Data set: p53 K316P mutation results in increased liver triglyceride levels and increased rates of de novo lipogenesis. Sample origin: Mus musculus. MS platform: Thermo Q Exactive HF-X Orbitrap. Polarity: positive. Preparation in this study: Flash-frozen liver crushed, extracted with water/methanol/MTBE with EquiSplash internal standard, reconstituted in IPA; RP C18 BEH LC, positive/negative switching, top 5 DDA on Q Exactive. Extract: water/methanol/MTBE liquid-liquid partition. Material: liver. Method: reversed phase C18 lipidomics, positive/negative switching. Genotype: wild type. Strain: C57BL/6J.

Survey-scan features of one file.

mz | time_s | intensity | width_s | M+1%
995.8998 | 983 | 1.2e6 | 7 | 63
1267.1357 | 983 | 6.5e5 | 6 | -
1241.1363 | 983 | 6.4e5 | 6 | 73
661.6502 | 983 | 6.2e5 | 6 | -
964.9279 | 985 | 4.9e6 | 7 | 79
691.6604 | 985 | 3.2e6 | 9 | 57
970.8799 | 985 | 7.0e5 | 39 | -
969.8782 | 985 | 5.8e5 | 7 | -
1309.1068 | 985 | 5.4e5 | 6 | -
1171.0378 | 986 | 2.3e6 | 9 | 85
1121.0220 | 986 | 2.3e6 | 14 | 80
1283.0928 | 986 | 1.5e6 | 7 | -
1322.1100 | 986 | 8.4e5 | 13 | -
826.7756 | 986 | 5.7e5 | 11 | -
1295.0914 | 988 | 1.4e6 | 7 | 88
1388.2733 | 988 | 1.4e6 | 11 | 51
1951.5526 | 988 | 1.3e6 | 10 | 126
1951.0535 | 988 | 1.3e6 | 9 | 135
946.8760 | 989 | 7.5e5 | 56 | -
783.7260 | 989 | 7.1e5 | 19 | -
788.6733 | 989 | 5.3e5 | 60 | -
1268.1410 | 991 | 1.1e7 | 7 | 99
1284.1176 | 991 | 1.1e7 | 8 | 103
1083.0074 | 991 | 1.9e6 | 9 | 71
343.2958 | 991 | 1.4e6 | 145 | -
1056.9911 | 991 | 1.4e6 | 10 | 75
1090.0071 | 991 | 1.3e6 | 8 | -
817.7584 | 991 | 1.3e6 | 7 | -
749.6959 | 991 | 1.1e6 | 7 | -
1164.0848 | 991 | 1.1e6 | 6 | 114
1413.2865 | 991 | 1.1e6 | 17 | 117
891.8315 | 991 | 9.4e5 | 7 | -
1233.1435 | 991 | 9.2e5 | 7 | 120
1030.9747 | 991 | 9.2e5 | 14 | 70
892.8346 | 991 | 8.7e5 | 10 | -
1326.1018 | 991 | 7.8e5 | 6 | -
918.8491 | 991 | 7.4e5 | 13 | -
681.6333 | 991 | 7.4e5 | 6 | -
964.7150 | 991 | 6.9e5 | 95 | -
244.2911 | 991 | 6.7e5 | 121 | -
310.3106 | 991 | 6.3e5 | 101 | -
545.5088 | 991 | 5.9e5 | 6 | -
814.6278 | 991 | 5.6e5 | 37 | -
1022.9509 | 991 | 5.5e5 | 6 | -
619.5285 | 991 | 5.3e5 | 39 | -
972.8949 | 991 | 5.2e5 | 47 | -
240.2324 | 992 | 4.2e6 | 111 | -
1109.0228 | 992 | 3.8e6 | 8 | 79
365.1059 | 992 | 2.9e6 | 151 | -
268.2638 | 992 | 2.6e6 | 165 | 21
648.6361 | 992 | 1.4e6 | 10 | -
890.8908 | 992 | 1.4e6 | 14 | 71
974.9506 | 992 | 1.3e6 | 9 | 74
953.8863 | 992 | 1.1e6 | 11 | 77
1299.1222 | 992 | 1.0e6 | 7 | 87
682.5992 | 992 | 8.9e5 | 105 | -
537.5372 | 992 | 8.7e5 | 102 | -
647.6337 | 994 | 2.1e6 | 9 | -
1064.9381 | 994 | 1.4e6 | 9 | 65
1907.0182 | 994 | 6.1e5 | 10 | 131
338.3419 | 995 | 5.5e6 | 148 | 26
675.6652 | 995 | 3.1e6 | 10 | 56
1090.9538 | 995 | 2.1e6 | 9 | 87
1004.9589 | 995 | 1.3e6 | 9 | 77
864.8748 | 995 | 1.1e6 | 17 | 58
1273.1049 | 995 | 9.3e5 | 16 | 95
619.6037 | 995 | 6.8e5 | 6 | -
751.5640 | 995 | 5.4e5 | 86 | -
1094.9840 | 996 | 4.5e6 | 9 | 76
1077.9583 | 996 | 4.2e6 | 7 | 76
1147.0370 | 996 | 2.2e6 | 10 | 76
948.9331 | 996 | 1.9e6 | 9 | 73
1179.0784 | 996 | 1.2e6 | 7 | 81
978.9424 | 996 | 1.2e6 | 11 | 62
1099.9405 | 996 | 1.1e6 | 7 | 81
1165.0637 | 996 | 9.8e5 | 6 | -
1135.0336 | 996 | 6.5e5 | 20 | 94
564.6085 | 996 | 5.5e5 | 93 | -
1092.9663 | 998 | 1.7e6 | 10 | 83
904.9025 | 998 | 7.2e5 | 13 | 66
649.6502 | 999 | 4.1e6 | 9 | 47
621.6185 | 999 | 1.6e6 | 10 | 43
922.9189 | 999 | 1.1e6 | 7 | -
771.7227 | 999 | 5.2e5 | 13 | -
1066.9539 | 1001 | 2.1e7 | 9 | 81
793.6859 | 1001 | 1.1e7 | 9 | 59
1049.9274 | 1001 | 9.3e6 | 9 | 83
1151.0487 | 1001 | 6.3e6 | 9 | 84
1071.9095 | 1001 | 5.3e6 | 9 | 76
1137.0329 | 1001 | 4.7e6 | 9 | 85
537.4465 | 1001 | 1.7e6 | 10 | 44
1087.8816 | 1001 | 1.1e6 | 9 | 94
878.8877 | 1001 | 6.2e5 | 16 | 67
1219.1316 | 1001 | 5.5e5 | 14 | 78
792.5564 | 1001 | 5.3e5 | 56 | -
1097.0233 | 1002 | 1.1e7 | 9 | 80
1044.9906 | 1002 | 2.2e6 | 13 | 83
797.7398 | 1002 | 2.1e6 | 10 | 57
799.7532 | 1002 | 1.6e6 | 9 | 45
1101.9771 | 1002 | 8.4e5 | 9 | 78
1426.3900 | 1002 | 6.3e5 | 20 | -
1071.0076 | 1004 | 6.2e6 | 9 | 79
1127.9924 | 1004 | 1.2e6 | 7 | 91
773.7387 | 1004 | 7.5e5 | 9 | -
1143.9694 | 1004 | 5.2e5 | 6 | -
1123.0379 | 1005 | 1.6e7 | 7 | 78
825.7716 | 1005 | 3.6e6 | 10 | 59
1173.0537 | 1005 | 1.6e6 | 10 | 76
656.5834 | 1005 | 9.5e5 | 108 | -
1106.0114 | 1005 | 6.6e5 | 7 | 77
1018.9744 | 1006 | 2.3e6 | 10 | 71
719.6920 | 1008 | 5.9e5 | 6 | 61
1149.0529 | 1009 | 2.2e6 | 17 | 84
992.9591 | 1009 | 1.6e6 | 9 | 78
1199.0704 | 1009 | 1.1e6 | 9 | 89
1329.2374 | 1011 | 3.5e6 | 7 | 108
1345.2318 | 1011 | 2.9e6 | 7 | 98
1294.1985 | 1011 | 1.3e6 | 7 | 105
1312.2237 | 1011 | 6.1e5 | 9 | -
1351.1711 | 1011 | 5.7e5 | 6 | -
1175.0663 | 1012 | 1.1e6 | 26 | -
813.7696 | 1012 | 6.4e5 | 7 | -
1945.0246 | 1012 | 6.4e5 | 10 | 111
1944.5237 | 1012 | 5.5e5 | 9 | 128
1111.0383 | 1014 | 4.4e6 | 9 | 73
1059.0068 | 1014 | 7.8e5 | 16 | 82
812.7587 | 1014 | 5.9e5 | 6 | -
1085.0217 | 1015 | 2.6e6 | 10 | 83
839.7875 | 1015 | 6.2e5 | 17 | -
918.9219 | 1015 | 6.1e5 | 12 | -
469.4042 | 1015 | 5.6e5 | 82 | -
1700.2515 | 1017 | 1.4e6 | 146 | -
1008.7419 | 1017 | 6.4e5 | 80 | -
1827.2668 | 1017 | 6.3e5 | 77 | -
886.7879 | 1017 | 5.4e5 | 54 | -
813.5478 | 1017 | 5.4e5 | 52 | -
1092.9688 | 1018 | 3.2e6 | 9 | 80
953.8836 | 1018 | 9.6e5 | 6 | -
1158.0709 | 1018 | 9.5e5 | 7 | -
1163.0564 | 1018 | 9.4e5 | 10 | 82
1201.0822 | 1018 | 8.0e5 | 28 | 54
1075.9413 | 1018 | 7.9e5 | 7 | -
892.9064 | 1018 | 7.2e5 | 13 | 57
429.3191 | 1018 | 5.2e5 | 36 | -
918.8490 | 1018 | 5.1e5 | 19 | -
1314.2244 | 1019 | 2.7e7 | 7 | 109
1151.0488 | 1019 | 1.5e7 | 8 | 80
1049.9268 | 1019 | 1.3e7 | 8 | 80
1137.0318 | 1019 | 1.1e7 | 6 | 85
1352.1803 | 1019 | 1.0e7 | 9 | 107
1336.1998 | 1019 | 9.6e6 | 9 | 116
793.6851 | 1019 | 7.5e6 | 8 | 66
1798.2295 | 1019 | 2.6e6 | 151 | 95
537.4462 | 1019 | 2.1e6 | 8 | 56
1159.0754 | 1019 | 1.3e6 | 7 | -
1232.1463 | 1019 | 1.0e6 | 6 | 97
891.8268 | 1019 | 7.9e5 | 9 | 82
817.7574 | 1019 | 7.9e5 | 7 | -
1021.9469 | 1019 | 7.8e5 | 6 | 83
1405.1958 | 1019 | 6.7e5 | 6 | -
1394.1671 | 1019 | 6.3e5 | 6 | 117
1090.0083 | 1019 | 6.0e5 | 6 | 85
347.2733 | 1019 | 5.6e5 | 6 | -
455.3882 | 1019 | 5.2e5 | 58 | -
1071.9085 | 1021 | 1.7e6 | 10 | 84
1176.0725 | 1021 | 1.0e6 | 20 | -
738.6612 | 1021 | 6.4e5 | 96 | -
1702.2597 | 1022 | 7.3e5 | 106 | -
992.7473 | 1022 | 6.1e5 | 88 | -
1826.2619 | 1022 | 5.2e5 | 87 | -
383.3160 | 1024 | 1.1e6 | 125 | -
677.6815 | 1024 | 1.0e6 | 7 | -
1077.9590 | 1025 | 1.5e6 | 8 | 79
799.7537 | 1025 | 1.4e6 | 11 | 53
1179.0839 | 1025 | 1.0e6 | 18 | 91
1099.9440 | 1025 | 7.1e5 | 7 | 100
1544.4460 | 1025 | 5.9e5 | 6 | 97
1125.0540 | 1026 | 1.9e7 | 8 | 81
1094.9848 | 1026 | 3.4e6 | 10 | 78
1073.0223 | 1026 | 3.4e6 | 10 | 77
827.7846 | 1026 | 2.9e6 | 8 | 50
1130.0096 | 1026 | 1.4e6 | 8 | 80
411.3475 | 1026 | 7.8e5 | 108 | -
773.7389 | 1026 | 6.8e5 | 7 | 54
1982.5338 | 1026 | 5.9e5 | 8 | -
1209.1469 | 1026 | 5.4e5 | 6 | -
1099.0384 | 1028 | 1.2e7 | 8 | 73
825.7715 | 1028 | 4.1e6 | 10 | 58
801.7693 | 1028 | 1.4e6 | 10 | 57
1103.9933 | 1028 | 8.2e5 | 7 | 106
1982.0339 | 1028 | 5.6e5 | 10 | -
304.3001 | 1028 | 5.4e5 | 109 | -
1151.0689 | 1029 | 8.1e6 | 7 | 82
853.8024 | 1029 | 1.9e6 | 11 | 49
1047.0059 | 1029 | 1.2e6 | 10 | 58
1202.0882 | 1029 | 5.9e5 | 10 | 87
1157.0302 | 1029 | 5.1e5 | 6 | -
1277.1690 | 1034 | 8.0e5 | 9 | 97
1020.9902 | 1034 | 7.9e5 | 10 | 76
1080.9686 | 1034 | 7.7e5 | 8 | 87
